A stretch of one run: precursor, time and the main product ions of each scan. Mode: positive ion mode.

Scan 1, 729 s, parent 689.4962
```
102.126=6
133.971=5
169.088=5
207.097=5
209.032=7
235.131=5
235.241=8
242.073=7
252.191=5
253.103=6
265.268=5
312.305=7
324.098=5
332.222=5
352.195=6
393.227=5
465.250=18
465.283=6
493.004=5
498.586=6
505.409=5
533.413=5
549.493=8
550.489=6
573.531=7
577.370=33
578.380=16
579.361=5
580.383=5
588.919=5
634.006=6
667.111=6
676.845=6
687.558=8
687.625=5
689.496=100
```

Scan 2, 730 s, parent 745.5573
```
101.060=11
102.130=16
124.087=12
131.035=11
153.165=16
155.008=12
182.964=11
213.072=11
242.283=12
258.068=13
259.088=13
282.166=11
327.248=12
371.237=14
389.247=15
392.285=11
415.987=14
424.324=13
475.295=12
542.129=11
571.471=12
578.966=18
603.518=12
606.557=10
607.542=14
633.438=13
634.456=13
684.962=11
685.586=12
691.481=10
701.432=17
702.420=11
703.439=10
741.516=12
742.516=13
745.557=100
```

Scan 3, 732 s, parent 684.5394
```
115.038=14
124.094=11
132.104=13
133.086=22
135.113=15
147.045=11
149.061=22
165.058=15
176.959=15
177.057=15
181.090=14
193.048=12
195.061=16
213.188=12
221.042=21
221.135=11
223.149=17
239.056=100
241.067=12
258.070=11
258.164=14
264.264=15
267.129=14
295.151=12
297.132=15
313.136=18
334.981=13
354.983=13
355.080=12
387.038=11
531.962=12
559.427=12
593.384=12
606.956=11
608.966=12
619.494=12
```

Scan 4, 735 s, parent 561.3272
```
139.114=11
206.012=11
209.870=7
211.208=7
242.287=9
260.203=9
265.188=12
282.292=11
290.289=14
299.312=9
308.307=9
309.306=8
310.315=22
321.942=12
325.326=18
326.322=10
327.339=15
337.326=8
351.137=9
363.188=12
393.267=11
457.275=15
476.381=8
487.333=9
515.324=9
516.328=9
517.331=7
536.357=10
546.459=10
558.574=10
558.898=8
559.331=9
559.386=49
559.520=46
559.622=9
561.324=100
```

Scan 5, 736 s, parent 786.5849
```
87.043=15
114.972=7
117.090=9
133.094=9
184.081=22
186.887=9
203.117=7
242.937=8
247.147=10
262.175=7
292.158=9
301.794=7
323.113=11
342.776=7
345.793=10
353.158=8
368.358=9
376.182=13
380.757=7
394.186=7
467.226=8
487.332=7
504.288=8
506.299=9
560.311=8
672.435=9
672.792=7
674.477=18
677.423=10
682.765=8
700.644=8
731.548=8
783.539=7
783.689=10
784.570=21
786.588=100
```

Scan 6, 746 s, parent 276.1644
```
77.956=8
91.056=10
93.059=11
117.073=9
129.061=6
130.072=11
133.053=9
133.106=7
134.096=11
142.077=10
145.002=11
146.064=46
147.070=20
148.070=8
156.087=9
174.061=6
175.065=100
175.148=5
176.067=9
179.085=8
186.064=10
188.075=25
189.083=13
190.081=6
191.088=9
202.094=11
205.105=10
230.120=10
230.148=6
235.038=5
247.117=5
274.185=46
276.165=7
```

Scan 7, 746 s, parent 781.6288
```
87.059=54
117.092=58
146.982=72
158.846=56
169.059=60
200.124=60
207.997=52
216.923=52
234.159=50
247.164=51
261.173=60
261.225=61
274.151=59
279.087=78
280.155=58
290.140=85
316.123=88
318.136=51
319.139=91
336.146=91
337.148=100
347.290=61
354.158=51
393.221=58
411.208=61
521.396=51
562.340=66
562.463=52
581.239=52
670.986=51
672.451=69
673.450=67
674.456=76
674.642=53
689.453=56
779.469=92
```

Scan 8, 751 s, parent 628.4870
```
149.128=9
157.119=10
172.072=13
211.092=13
219.218=15
224.976=13
239.097=9
244.168=8
246.191=10
264.270=10
275.273=8
283.266=10
389.235=11
429.107=8
435.041=9
438.002=8
440.302=11
445.317=10
485.376=13
509.568=10
555.419=10
560.043=9
560.501=100
561.502=72
561.766=9
562.510=9
563.514=9
585.544=10
586.572=9
607.544=8
625.301=9
625.564=15
626.305=9
626.400=11
626.572=15
626.659=8
```

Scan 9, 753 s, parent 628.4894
```
249.176=5
252.267=5
256.095=5
257.060=5
270.251=7
290.193=5
311.294=6
345.179=5
347.106=4
349.310=5
351.293=5
357.884=5
365.355=6
462.289=5
466.221=5
474.321=6
560.270=5
560.500=100
560.619=6
561.506=44
561.607=4
562.451=5
562.501=16
562.616=6
563.507=5
563.998=4
565.562=5
577.504=6
584.586=4
585.389=5
586.553=4
625.318=5
625.466=6
625.576=5
626.277=5
626.512=8
```

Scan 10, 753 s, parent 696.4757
```
161.030=12
163.095=15
172.138=11
181.050=12
201.169=12
220.134=10
242.293=10
263.174=13
266.289=9
280.886=17
301.320=10
302.163=10
311.303=14
319.278=11
321.253=15
323.069=15
326.274=14
357.181=14
384.263=13
447.296=10
510.561=10
515.460=10
519.373=13
533.340=9
538.581=10
543.269=10
552.332=10
560.506=100
561.505=51
564.513=14
567.298=11
580.396=11
632.560=12
680.548=10
693.521=17
694.629=37
```

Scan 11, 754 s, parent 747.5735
```
101.072=7
117.098=5
130.165=5
137.144=5
158.097=7
161.113=5
169.082=5
185.084=5
213.081=4
241.069=4
242.083=6
277.213=4
309.281=5
354.189=4
360.208=6
371.201=4
449.223=5
521.310=12
523.328=4
560.498=8
561.489=6
593.544=5
605.569=5
635.451=14
636.457=8
636.521=4
712.197=6
727.466=5
743.488=5
743.564=5
744.529=5
744.827=7
745.283=5
745.556=29
745.750=5
747.574=100
```

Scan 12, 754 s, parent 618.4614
```
133.091=16
137.135=11
206.082=9
221.082=10
299.184=13
304.101=11
331.957=10
336.321=10
353.352=11
357.065=9
358.067=11
358.283=10
359.058=11
363.168=12
367.099=9
402.425=12
416.953=10
445.237=9
490.302=10
496.603=11
506.347=10
540.040=11
552.117=10
558.018=10
560.502=100
561.503=68
561.578=10
562.511=12
563.535=9
573.379=10
613.729=9
615.582=26
616.134=28
616.406=9
616.500=12
616.575=18
```

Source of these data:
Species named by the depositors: Homo sapiens
Acquired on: maXis
Preparation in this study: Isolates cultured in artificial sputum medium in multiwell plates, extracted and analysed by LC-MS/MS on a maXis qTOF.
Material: culture
Medium: artificial sputum medium
Project: CF Strains ASM Media
